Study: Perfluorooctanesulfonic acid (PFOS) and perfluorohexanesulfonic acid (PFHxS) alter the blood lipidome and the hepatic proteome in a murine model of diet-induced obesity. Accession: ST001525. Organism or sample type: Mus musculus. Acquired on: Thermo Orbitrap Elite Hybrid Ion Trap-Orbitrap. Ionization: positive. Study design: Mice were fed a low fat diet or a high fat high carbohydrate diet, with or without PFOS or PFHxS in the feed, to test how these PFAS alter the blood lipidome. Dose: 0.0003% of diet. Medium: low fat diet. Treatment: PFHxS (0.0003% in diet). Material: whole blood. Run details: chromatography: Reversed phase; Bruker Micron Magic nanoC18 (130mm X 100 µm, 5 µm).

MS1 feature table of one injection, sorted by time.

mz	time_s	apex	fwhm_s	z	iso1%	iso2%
565.053	2748	1.4e3	47	-	-	-
367.336	2748	1.3e3	33	-	-	-
759.571	2748	1.1e3	55	-	-	-
721.201	2748	9.6e2	55	-	-	-
573.146	2748	8.8e2	49	-	-	-
734.568	2748	8.7e2	53	-	-	-
364.261	2748	7.5e2	37	-	-	-
812.615	2748	7.4e2	34	-	-	-
559.130	2748	7.3e2	56	-	-	-
757.493	2748	7.2e2	34	-	-	-
421.992	2748	7.0e2	99	-	-	-
355.559	2748	6.9e2	27	-	-	-
1171.253	2748	6.3e2	56	-	-	-
782.568	2752	3.0e3	53	1	53	25
836.236	2752	1.5e3	56	-	-	-
640.631	2752	1.4e3	38	-	-	-
1099.256	2752	9.9e2	105	-	-	-
402.020	2752	8.8e2	40	-	-	-
693.152	2752	8.4e2	55	-	-	-
577.518	2752	7.9e2	17	-	-	-
814.631	2752	7.5e2	27	-	-	-
730.140	2752	7.5e2	36	-	-	-
752.483	2752	6.4e2	47	-	-	-
430.389	2752	6.3e2	35	-	-	-
832.239	2754	1.0e4	98	-	-	-
1003.242	2754	9.1e3	79	1	90	79
781.186	2754	8.0e3	58	1	63	50
834.237	2754	5.8e3	98	-	-	-
1146.324	2754	5.3e3	55	1	90	90
1226.299	2754	3.5e3	60	1	90	64
906.258	2754	3.2e3	55	1	89	63
855.205	2754	3.2e3	58	1	74	-
788.616	2754	3.0e3	33	1	54	-
1221.344	2754	2.4e3	45	1	87	60
1220.343	2754	1.8e3	58	-	-	-
727.161	2754	1.7e3	53	-	-	-
1075.305	2754	1.1e3	53	1	68	-
951.217	2754	1.1e3	102	-	-	-
827.192	2754	1.1e3	69	1	69	-
567.067	2754	1.1e3	47	-	-	-
1081.260	2754	9.8e2	64	-	-	-
553.016	2754	9.4e2	56	-	-	-
1300.318	2754	8.3e2	30	-	-	-
858.204	2754	8.2e2	55	-	-	-
911.213	2754	7.9e2	53	1	80	-
1172.255	2754	7.7e2	58	-	-	-
757.025	2754	7.1e2	37	-	-	-
570.546	2754	6.7e2	23	-	-	-
519.101	2754	6.2e2	20	-	-	-
549.057	2754	5.4e2	18	-	-	-
1151.280	2756	7.8e3	63	1	108	105
998.287	2756	5.1e3	53	1	77	60
725.162	2756	4.3e3	53	-	-	-
1077.261	2756	3.5e3	60	1	97	-
369.122	2756	2.9e3	98	-	-	-
1225.299	2756	2.5e3	63	-	-	-
685.186	2756	2.4e3	23	-	-	-
1072.305	2756	2.1e3	55	1	85	-
1247.273	2756	8.2e2	53	-	-	-
663.160	2756	7.8e2	50	-	-	-
1056.294	2756	7.7e2	45	-	-	-
785.184	2756	7.5e2	68	-	-	-
1193.300	2756	6.1e2	53	-	-	-
1246.274	2756	6.1e2	108	-	-	-
797.199	2756	5.8e2	86	-	-	-
442.011	2756	5.6e2	27	-	-	-
527.158	2758	4.1e3	58	-	-	-
639.627	2758	2.7e3	33	-	-	-
543.135	2758	2.4e3	26	1	43	24
838.195	2758	1.4e3	94	1	73	-
369.989	2758	1.2e3	141	-	-	-
987.210	2758	1.1e3	59	1	76	66
385.117	2758	1.0e3	34	-	-	-
529.156	2758	9.1e2	49	-	-	-
384.987	2758	8.7e2	44	-	-	-
443.068	2758	8.3e2	98	-	-	-
692.140	2758	6.3e2	34	-	-	-
780.008	2758	5.7e2	88	-	-	-
785.129	2758	5.6e2	14	-	-	-
417.039	2761	5.4e3	27	-	-	-
857.184	2761	4.8e3	26	1	65	60
1044.264	2761	1.0e3	103	-	-	-
355.447	2761	9.1e2	29	-	-	-
1338.342	2761	8.1e2	45	-	-	-
735.480	2761	7.0e2	40	-	-	-
354.731	2761	6.9e2	35	-	-	-
852.248	2761	6.1e2	48	-	-	-
428.653	2761	5.9e2	34	-	-	-
354.784	2764	7.7e2	60	-	-	-
429.703	2766	7.3e2	25	-	-	-
779.506	2766	6.8e2	40	-	-	-
354.687	2766	5.3e2	24	-	-	-
670.173	2770	8.4e3	60	-	-	-
354.645	2770	7.9e2	34	-	-	-
354.552	2770	5.4e2	15	-	-	-
354.633	2772	7.9e2	22	-	-	-
464.132	2772	7.4e2	15	-	-	-
355.525	2772	5.4e2	27	-	-	-
654.142	2775	5.3e3	131	-	-	-
382.044	2775	4.0e3	106	1	25	13
